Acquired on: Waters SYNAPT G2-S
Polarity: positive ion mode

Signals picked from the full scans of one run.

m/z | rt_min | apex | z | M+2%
156.962 | 0.37 | 4.0e2 | - | -
273.890 | 0.43 | 3.8e2 | - | -
375.853 | 0.43 | 3.4e2 | - | -
124.038 | 0.57 | 1.4e3 | - | -
144.992 | 0.57 | 1.3e3 | - | -
182.892 | 0.63 | 1.6e3 | - | -
142.949 | 0.71 | 2.1e3 | - | -
185.042 | 0.77 | 1.5e3 | - | -
176.128 | 0.77 | 1.3e3 | - | -
123.056 | 0.77 | 1.3e3 | - | -
231.098 | 0.77 | 7.3e2 | - | -
144.066 | 0.85 | 1.8e3 | - | -
142.939 | 0.85 | 1.5e3 | - | -
346.123 | 0.85 | 1.0e3 | - | -
230.981 | 0.91 | 1.8e3 | - | -
264.028 | 0.91 | 1.3e3 | - | -
288.050 | 0.91 | 9.1e2 | - | -
186.992 | 0.91 | 7.5e2 | - | -
362.084 | 0.99 | 2.0e3 | - | -
230.081 | 0.99 | 1.8e3 | - | -
160.097 | 0.99 | 1.7e3 | - | -
201.073 | 0.99 | 1.3e3 | - | -
242.101 | 0.99 | 1.1e3 | - | -
378.138 | 0.99 | 1.0e3 | - | -
332.113 | 0.99 | 8.7e2 | - | -
301.089 | 0.99 | 7.5e2 | - | -
363.025 | 0.99 | 4.5e2 | - | -
230.138 | 1.04 | 2.1e3 | - | -
288.144 | 1.04 | 1.7e3 | - | -
177.066 | 1.04 | 1.7e3 | - | -
197.005 | 1.04 | 1.6e3 | - | -
122.026 | 1.04 | 1.4e3 | - | -
124.991 | 1.04 | 1.4e3 | - | -
261.093 | 1.04 | 1.3e3 | - | -
354.129 | 1.04 | 1.3e3 | - | -
189.038 | 1.04 | 1.1e3 | - | -
298.053 | 1.04 | 4.4e2 | - | -
198.112 | 1.04 | 3.7e2 | - | -
229.032 | 1.10 | 1.9e3 | - | -
283.166 | 1.10 | 1.5e3 | - | -
347.034 | 1.10 | 1.1e3 | - | -
195.076 | 1.10 | 1.0e3 | - | -
164.986 | 1.10 | 1.0e3 | - | -
281.074 | 1.10 | 9.0e2 | - | -
269.160 | 1.10 | 8.3e2 | - | -
208.062 | 1.10 | 7.6e2 | - | -
154.062 | 1.10 | 7.3e2 | - | -
289.089 | 1.10 | 6.7e2 | - | -
193.930 | 1.10 | 6.4e2 | - | -
213.098 | 1.10 | 4.2e2 | - | -
269.110 | 1.18 | 2.0e3 | - | -
184.097 | 1.18 | 1.7e3 | - | -
169.097 | 1.18 | 1.6e3 | - | -
308.085 | 1.18 | 1.1e3 | - | -
366.177 | 1.18 | 1.0e3 | - | -
313.081 | 1.18 | 9.7e2 | - | -
310.100 | 1.18 | 9.6e2 | - | -
271.039 | 1.18 | 9.5e2 | - | -
169.048 | 1.24 | 1.4e3 | - | -
182.997 | 1.24 | 1.1e3 | - | -
149.071 | 1.24 | 1.0e3 | - | -
189.014 | 1.24 | 9.6e2 | - | -
144.993 | 1.24 | 8.7e2 | - | -
185.093 | 1.32 | 1.8e3 | - | -
182.045 | 1.32 | 1.3e3 | - | -
196.059 | 1.32 | 7.6e2 | - | -
380.088 | 1.32 | 6.0e2 | - | -
152.987 | 1.32 | 4.1e2 | - | -
166.960 | 1.32 | 3.7e2 | - | -
125.987 | 1.32 | 3.6e2 | - | -
161.098 | 1.32 | 3.2e2 | - | -
166.123 | 1.38 | 1.5e3 | - | -
140.082 | 1.38 | 9.7e2 | - | -
401.066 | 1.38 | 5.6e2 | - | -
232.986 | 1.38 | 3.7e2 | - | -
186.055 | 1.46 | 1.2e3 | - | -
322.038 | 1.46 | 1.1e3 | - | -
190.932 | 1.46 | 5.8e2 | - | -
177.957 | 1.46 | 4.4e2 | - | -
413.265 | 1.51 | 9.6e2 | - | -
126.029 | 1.57 | 1.2e3 | - | -
195.912 | 1.57 | 1.1e3 | - | -
139.988 | 1.57 | 5.2e2 | - | -
113.964 | 1.65 | 1.6e3 | - | -
325.053 | 1.71 | 1.5e3 | - | -
213.087 | 1.71 | 1.5e3 | - | -
168.102 | 1.79 | 2.1e3 | - | -
199.058 | 1.79 | 1.5e3 | - | -
292.117 | 1.85 | 2.1e3 | - | -
301.120 | 1.85 | 2.1e3 | - | -
169.049 | 1.85 | 1.9e3 | - | -
193.097 | 1.85 | 1.8e3 | - | -
178.050 | 1.85 | 1.7e3 | - | -
410.144 | 1.85 | 1.7e3 | - | -
376.101 | 1.85 | 1.4e3 | - | -
162.091 | 1.85 | 1.4e3 | - | -
155.070 | 1.93 | 2.1e3 | - | -
380.133 | 1.93 | 2.0e3 | - | -
236.128 | 1.93 | 2.0e3 | - | -
270.077 | 1.93 | 2.0e3 | - | -
326.159 | 1.93 | 1.9e3 | - | -
156.077 | 1.93 | 1.8e3 | - | -
191.081 | 1.93 | 1.6e3 | - | -
254.137 | 1.93 | 1.5e3 | - | -
297.093 | 1.93 | 1.5e3 | - | -
396.127 | 1.99 | 2.1e3 | - | -
452.155 | 1.99 | 2.0e3 | - | -
302.104 | 1.99 | 1.9e3 | - | -
261.073 | 1.99 | 1.9e3 | - | -
290.102 | 1.99 | 1.9e3 | - | -
438.138 | 1.99 | 1.8e3 | - | -
294.134 | 1.99 | 1.7e3 | - | -
412.123 | 1.99 | 1.7e3 | - | -
111.044 | 1.99 | 1.7e3 | - | -
216.102 | 1.99 | 1.6e3 | - | -
251.053 | 1.99 | 1.4e3 | - | -
440.155 | 1.99 | 1.4e3 | - | -
244.062 | 1.99 | 1.4e3 | - | -
122.060 | 1.99 | 1.3e3 | - | -
249.111 | 2.05 | 2.1e3 | - | -
295.114 | 2.05 | 2.0e3 | - | -
394.112 | 2.05 | 2.0e3 | - | -
211.095 | 2.05 | 2.0e3 | - | -
269.099 | 2.05 | 1.9e3 | - | -
265.067 | 2.05 | 1.8e3 | - | -
183.065 | 2.05 | 1.7e3 | - | -
123.081 | 2.05 | 1.6e3 | - | -
191.106 | 2.05 | 1.6e3 | - | -
441.135 | 2.05 | 1.5e3 | - | -
161.060 | 2.05 | 1.4e3 | - | -
247.095 | 2.13 | 2.0e3 | - | -
421.109 | 2.13 | 1.9e3 | - | -
189.091 | 2.13 | 1.7e3 | - | -
357.150 | 2.19 | 1.9e3 | - | -
323.110 | 2.19 | 1.8e3 | - | -
318.135 | 2.19 | 1.4e3 | - | -
355.134 | 2.19 | 1.3e3 | - | -
177.091 | 2.19 | 1.0e3 | - | -
467.150 | 2.27 | 1.6e3 | - | -
119.086 | 2.33 | 2.1e3 | - | -
293.100 | 2.33 | 1.9e3 | - | -
419.093 | 2.33 | 1.8e3 | - | -
113.987 | 2.33 | 1.5e3 | - | -
180.139 | 2.42 | 2.0e3 | - | -
295.152 | 2.42 | 1.1e3 | - | -
328.118 | 2.42 | 1.1e3 | - | -
220.061 | 2.48 | 1.7e3 | - | -
465.136 | 2.48 | 1.0e3 | - | -
405.114 | 2.53 | 1.8e3 | - | -
305.098 | 2.53 | 1.5e3 | - | -
317.100 | 2.53 | 1.4e3 | - | -
192.066 | 2.53 | 1.3e3 | - | -
429.173 | 2.53 | 1.3e3 | - | -
291.120 | 2.53 | 1.2e3 | - | -
471.182 | 2.53 | 1.1e3 | - | -
229.086 | 2.53 | 9.8e2 | - | -
203.070 | 2.62 | 1.7e3 | - | -
453.173 | 2.62 | 1.6e3 | - | -
277.143 | 2.62 | 1.5e3 | - | -
403.096 | 2.62 | 1.4e3 | - | -
175.075 | 2.67 | 1.9e3 | - | -
133.065 | 2.67 | 1.8e3 | - | -
447.125 | 2.67 | 1.7e3 | - | -
103.055 | 2.67 | 1.7e3 | - | -
149.096 | 2.67 | 1.7e3 | - | -
351.145 | 2.67 | 1.3e3 | - | -
197.117 | 2.67 | 1.2e3 | - | -
481.130 | 2.67 | 9.8e2 | - | -
187.075 | 2.67 | 9.8e2 | - | -
277.105 | 2.67 | 9.0e2 | - | -
337.163 | 2.67 | 8.7e2 | - | -
219.101 | 2.76 | 1.6e3 | - | -
131.086 | 2.81 | 1.5e3 | - | -
107.086 | 2.81 | 1.2e3 | - | -
157.102 | 2.81 | 5.3e2 | - | -
239.058 | 2.90 | 1.9e3 | - | -
263.127 | 2.90 | 1.7e3 | - | -
248.092 | 2.90 | 1.6e3 | - | -
451.157 | 2.90 | 1.5e3 | - | -
339.141 | 2.90 | 1.0e3 | - | -
369.189 | 2.90 | 6.9e2 | - | -
235.096 | 2.95 | 1.9e3 | - | -
297.130 | 2.95 | 1.8e3 | - | -
161.096 | 2.95 | 1.3e3 | - | -
183.065 | 2.95 | 1.1e3 | - | -
235.132 | 2.95 | 1.0e3 | - | -
300.129 | 2.95 | 9.5e2 | - | -
189.054 | 2.95 | 9.5e2 | - | -
123.044 | 2.95 | 9.3e2 | - | -
417.113 | 2.95 | 7.1e2 | - | -
151.112 | 2.95 | 6.5e2 | - | -
143.086 | 2.95 | 5.4e2 | - | -
287.126 | 3.01 | 2.1e3 | - | -
145.102 | 3.01 | 1.3e3 | - | -
243.064 | 3.01 | 1.3e3 | - | -
217.122 | 3.01 | 1.3e3 | - | -
397.143 | 3.01 | 1.1e3 | - | -
201.125 | 3.01 | 1.1e3 | - | -
289.106 | 3.01 | 9.0e2 | - | -
374.253 | 3.09 | 1.7e3 | - | -
232.997 | 3.09 | 1.4e3 | - | -
353.120 | 3.09 | 1.1e3 | - | -
119.050 | 3.09 | 1.0e3 | - | -
195.115 | 3.09 | 8.0e2 | - | -
175.112 | 3.09 | 7.0e2 | - | -
287.145 | 3.15 | 1.9e3 | - | -
133.102 | 3.15 | 1.3e3 | - | -
465.168 | 3.15 | 6.3e2 | - | -
309.080 | 3.15 | 5.7e2 | - | -
473.105 | 3.15 | 5.6e2 | - | -
519.144 | 3.15 | 4.0e2 | - | -
232.102 | 3.23 | 1.2e3 | - | -
319.118 | 3.23 | 6.2e2 | - | -
147.117 | 3.23 | 6.1e2 | - | -
261.128 | 3.23 | 3.5e2 | - | -
517.132 | 3.23 | 3.0e2 | - | -
291.121 | 3.29 | 1.2e3 | - | -
179.065 | 3.29 | 9.0e2 | - | -
319.114 | 3.29 | 7.4e2 | - | -
269.133 | 3.37 | 8.5e2 | - | -
225.124 | 3.37 | 7.6e2 | - | -
181.933 | 3.37 | 4.4e2 | - | -
447.197 | 3.43 | 1.7e3 | - | -
450.174 | 3.43 | 1.2e3 | - | -
408.134 | 3.43 | 8.9e2 | - | -
187.075 | 3.43 | 5.2e2 | - | -
501.134 | 3.43 | 4.0e2 | - | -
129.067 | 3.49 | 2.1e3 | - | -
189.023 | 3.49 | 1.5e3 | - | -
110.976 | 3.49 | 1.2e3 | - | -
115.055 | 3.49 | 9.8e2 | - | -
115.039 | 3.49 | 4.5e2 | - | -
193.048 | 3.49 | 4.1e2 | - | -
231.136 | 3.57 | 1.4e3 | - | -
341.157 | 3.57 | 8.6e2 | - | -
179.107 | 3.57 | 5.2e2 | - | -
414.273 | 3.57 | 4.8e2 | - | -
299.090 | 3.57 | 4.4e2 | - | -
195.101 | 3.57 | 4.3e2 | - | -
201.092 | 3.57 | 3.2e2 | - | -
165.055 | 3.62 | 1.9e3 | - | -
231.101 | 3.62 | 1.5e3 | - | -
179.067 | 3.62 | 8.6e2 | - | -
379.100 | 3.62 | 7.3e2 | - | -
219.100 | 3.62 | 6.3e2 | - | -
193.122 | 3.70 | 1.8e3 | - | -
305.100 | 3.70 | 1.1e3 | - | -
273.111 | 3.70 | 1.1e3 | - | -
153.069 | 3.70 | 1.0e3 | - | -
259.096 | 3.70 | 9.3e2 | - | -
244.096 | 3.70 | 8.2e2 | - | -
414.269 | 3.70 | 7.6e2 | - | -
301.143 | 3.70 | 7.3e2 | - | -
205.122 | 3.70 | 6.7e2 | - | -
401.138 | 3.70 | 4.8e2 | - | -
210.112 | 3.70 | 4.5e2 | - | -
271.096 | 3.70 | 4.5e2 | - | -
433.113 | 3.70 | 4.0e2 | - | -
313.163 | 3.76 | 1.7e3 | - | -
199.180 | 3.76 | 1.2e3 | - | -
425.177 | 3.76 | 6.1e2 | - | -
237.147 | 3.76 | 5.8e2 | - | -
503.115 | 3.76 | 4.6e2 | - | -
171.101 | 3.76 | 4.4e2 | - | -
111.969 | 3.76 | 3.4e2 | - | -
193.131 | 3.76 | 2.9e2 | - | -
423.126 | 3.84 | 1.9e3 | - | -
136.932 | 3.84 | 1.0e3 | - | -
151.922 | 3.84 | 9.4e2 | - | -
465.137 | 3.84 | 7.5e2 | - | -
215.126 | 3.90 | 1.1e3 | - | -
469.206 | 3.90 | 1.0e3 | - | -
475.121 | 3.90 | 1.0e3 | - | -
285.073 | 3.90 | 5.3e2 | - | -
177.957 | 3.90 | 2.3e2 | - | -
471.185 | 3.96 | 1.8e3 | - | -
451.192 | 3.96 | 1.7e3 | - | -
473.198 | 4.04 | 1.6e3 | 1 | -
287.089 | 4.04 | 1.1e3 | - | -
182.058 | 4.04 | 9.1e2 | - | -
255.056 | 4.04 | 9.0e2 | - | -
121.101 | 4.04 | 6.7e2 | - | -
431.131 | 4.04 | 6.7e2 | - | -
153.022 | 4.04 | 4.7e2 | - | -
174.128 | 4.04 | 3.9e2 | - | -
217.122 | 4.04 | 3.3e2 | - | -
563.246 | 4.04 | 2.9e2 | - | -
171.082 | 4.04 | 2.7e2 | - | -
413.141 | 4.10 | 1.9e3 | - | -
257.135 | 4.10 | 1.3e3 | - | -
455.188 | 4.10 | 1.3e3 | - | -
523.252 | 4.10 | 5.2e2 | - | -
243.101 | 4.10 | 2.6e2 | - | -
275.125 | 4.18 | 1.0e3 | - | -
159.118 | 4.18 | 9.8e2 | - | -
109.101 | 4.18 | 8.3e2 | - | -
223.131 | 4.18 | 6.1e2 | - | -
141.070 | 4.18 | 5.9e2 | - | -
205.088 | 4.18 | 4.3e2 | - | -
161.133 | 4.18 | 4.0e2 | - | -
201.126 | 4.18 | 3.7e2 | - | -
149.133 | 4.23 | 1.4e3 | - | -
221.078 | 4.23 | 1.4e3 | - | -
435.125 | 4.23 | 1.1e3 | - | -
229.154 | 4.23 | 6.3e2 | - | -
277.141 | 4.23 | 5.3e2 | - | -
503.153 | 4.23 | 4.6e2 | - | -
280.098 | 4.23 | 3.4e2 | - | -
313.106 | 4.23 | 3.3e2 | - | -
409.182 | 4.31 | 1.9e3 | - | -
229.086 | 4.31 | 1.4e3 | - | -
449.142 | 4.31 | 1.3e3 | - | -
233.152 | 4.31 | 1.0e3 | - | -
356.242 | 4.37 | 2.0e3 | - | -
203.071 | 4.37 | 1.4e3 | - | -
163.075 | 4.37 | 1.0e3 | - | -
243.062 | 4.37 | 5.1e2 | - | -
116.976 | 4.37 | 4.9e2 | - | -
381.120 | 4.37 | 4.6e2 | - | -
283.117 | 4.37 | 4.5e2 | - | -
189.128 | 4.37 | 4.4e2 | - | -
414.265 | 4.37 | 3.2e2 | - | -
253.195 | 4.43 | 1.9e3 | - | -
147.117 | 4.43 | 1.1e3 | - | -
211.132 | 4.43 | 6.7e2 | - | -
187.126 | 4.43 | 4.8e2 | - | -
129.070 | 4.43 | 4.5e2 | - | -
130.008 | 4.43 | 2.6e2 | - | -
293.136 | 4.51 | 1.5e3 | - | -
151.112 | 4.51 | 3.7e2 | - | -
280.094 | 4.51 | 3.4e2 | - | -
124.087 | 4.51 | 2.6e2 | - | -
124.956 | 4.51 | 2.2e2 | - | -
303.195 | 4.57 | 1.9e3 | - | -
405.117 | 4.57 | 1.4e3 | - | -
486.233 | 4.57 | 1.2e3 | 1 | -
521.198 | 4.57 | 8.7e2 | - | -
165.070 | 4.57 | 6.0e2 | - | -
219.138 | 4.57 | 5.8e2 | - | -
174.128 | 4.57 | 5.4e2 | - | -
152.063 | 4.57 | 5.4e2 | - | -
453.171 | 4.57 | 5.3e2 | - | -
191.143 | 4.65 | 1.9e3 | - | -
457.204 | 4.65 | 1.5e3 | - | -
167.917 | 4.65 | 1.1e3 | - | -
102.013 | 4.65 | 1.1e3 | - | -
138.964 | 4.65 | 8.5e2 | - | -
218.928 | 4.65 | 7.8e2 | - | -
250.900 | 4.65 | 7.4e2 | - | -
179.990 | 4.65 | 6.9e2 | - | -
197.916 | 4.65 | 6.8e2 | - | -
281.172 | 4.65 | 6.3e2 | - | -
158.962 | 4.65 | 5.1e2 | - | -
110.009 | 4.65 | 4.8e2 | - | -
114.971 | 4.65 | 4.4e2 | - | -
214.987 | 4.65 | 4.0e2 | - | -
410.149 | 4.65 | 3.4e2 | - | -
123.043 | 4.65 | 3.4e2 | - | -
121.065 | 4.70 | 1.7e3 | - | -
208.944 | 4.70 | 1.2e3 | - | -
125.987 | 4.70 | 1.1e3 | - | -
191.941 | 4.70 | 1.1e3 | - | -
112.956 | 4.70 | 8.9e2 | - | -
360.238 | 4.70 | 6.6e2 | - | -
286.919 | 4.70 | 5.4e2 | - | -
269.909 | 4.70 | 5.1e2 | - | -
209.928 | 4.70 | 4.9e2 | - | -
142.966 | 4.70 | 4.2e2 | - | -
270.906 | 4.70 | 3.8e2 | - | -
150.914 | 4.70 | 3.7e2 | - | -
196.976 | 4.70 | 3.5e2 | - | -
465.174 | 4.70 | 2.7e2 | - | -
165.090 | 4.78 | 2.1e3 | - | -
125.097 | 4.78 | 1.9e3 | - | -
290.858 | 4.78 | 4.5e2 | - | -
287.104 | 4.78 | 4.4e2 | - | -
288.921 | 4.78 | 3.7e2 | - | -
180.102 | 4.84 | 1.6e3 | - | -
370.220 | 4.84 | 1.2e3 | - | -
467.187 | 4.84 | 1.0e3 | - | -
144.992 | 4.84 | 7.3e2 | - | -
371.202 | 4.84 | 3.8e2 | - | -
209.117 | 4.90 | 2.1e3 | - | -
289.101 | 4.90 | 1.7e3 | - | -
247.132 | 4.90 | 1.4e3 | - | -
317.210 | 4.90 | 1.4e3 | - | -
305.101 | 4.90 | 4.5e2 | - | -
305.174 | 4.90 | 1.9e2 | - | -
192.948 | 4.98 | 9.1e2 | - | -
293.142 | 4.98 | 9.1e2 | - | -
117.935 | 4.98 | 3.8e2 | - | -
153.068 | 4.98 | 3.4e2 | - | -
407.129 | 5.03 | 1.6e3 | - | -
149.023 | 5.03 | 9.4e2 | - | -
191.070 | 5.03 | 4.9e2 | - | -
317.150 | 5.03 | 3.7e2 | - | -
263.129 | 5.03 | 3.4e2 | - | -
143.959 | 5.03 | 2.7e2 | - | -
182.061 | 5.03 | 2.4e2 | - | -
363.106 | 5.11 | 1.6e3 | - | -
